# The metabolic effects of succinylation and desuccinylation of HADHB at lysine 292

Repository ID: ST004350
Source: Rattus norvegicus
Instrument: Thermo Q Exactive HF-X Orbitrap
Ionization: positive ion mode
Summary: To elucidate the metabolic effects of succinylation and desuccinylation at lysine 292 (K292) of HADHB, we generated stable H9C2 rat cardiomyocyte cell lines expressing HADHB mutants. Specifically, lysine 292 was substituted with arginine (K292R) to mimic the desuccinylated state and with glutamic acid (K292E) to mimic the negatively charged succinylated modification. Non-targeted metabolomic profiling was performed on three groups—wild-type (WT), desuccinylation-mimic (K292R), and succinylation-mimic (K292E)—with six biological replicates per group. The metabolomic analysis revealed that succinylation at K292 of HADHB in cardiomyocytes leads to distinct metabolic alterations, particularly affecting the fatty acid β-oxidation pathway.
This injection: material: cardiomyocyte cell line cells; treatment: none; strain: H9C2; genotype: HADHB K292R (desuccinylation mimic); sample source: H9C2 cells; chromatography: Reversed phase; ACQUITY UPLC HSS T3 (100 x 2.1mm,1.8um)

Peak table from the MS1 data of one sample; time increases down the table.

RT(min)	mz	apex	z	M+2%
9.73	222.112	6.3e5	-	-
9.73	124.097	6.2e5	-	-
9.73	271.227	5.0e5	-	-
9.74	269.211	6.9e5	-	-
9.76	166.979	6.0e5	-	-
9.76	239.149	6.0e5	-	-
9.76	156.139	5.6e5	-	-
9.77	106.539	7.0e5	-	-
9.77	269.247	6.1e5	-	-
9.78	138.480	8.1e5	-	-
9.79	133.065	7.0e5	-	-
9.79	88.113	6.2e5	-	-
9.81	85.077	2.8e6	-	-
9.81	87.056	6.2e5	-	-
9.81	150.020	5.6e5	-	-
9.82	106.050	5.8e5	-	-
9.83	118.984	5.7e5	-	-
9.83	142.026	5.1e5	-	-
9.84	111.056	6.3e5	-	-
9.84	199.179	5.7e5	-	-
9.84	401.288	5.6e5	-	-
9.86	142.086	9.0e5	-	-
9.86	97.102	5.4e5	-	-
9.87	90.075	6.5e5	-	-
9.87	249.185	5.9e5	-	-
9.87	193.159	5.2e5	-	-
9.88	284.972	8.0e5	-	-
9.88	127.087	7.0e5	-	-
9.88	143.081	5.2e5	-	-
9.89	155.990	8.8e5	-	-
9.89	538.163	7.7e5	-	-
9.91	209.154	6.5e5	-	-
9.91	156.042	5.6e5	-	-
9.92	313.274	7.2e5	-	-
9.92	503.108	6.3e5	-	-
9.92	206.011	5.4e5	-	-
9.93	268.063	6.7e5	-	-
9.93	211.170	5.3e5	-	-
9.94	111.025	6.4e5	-	-
9.94	173.961	6.0e5	-	-
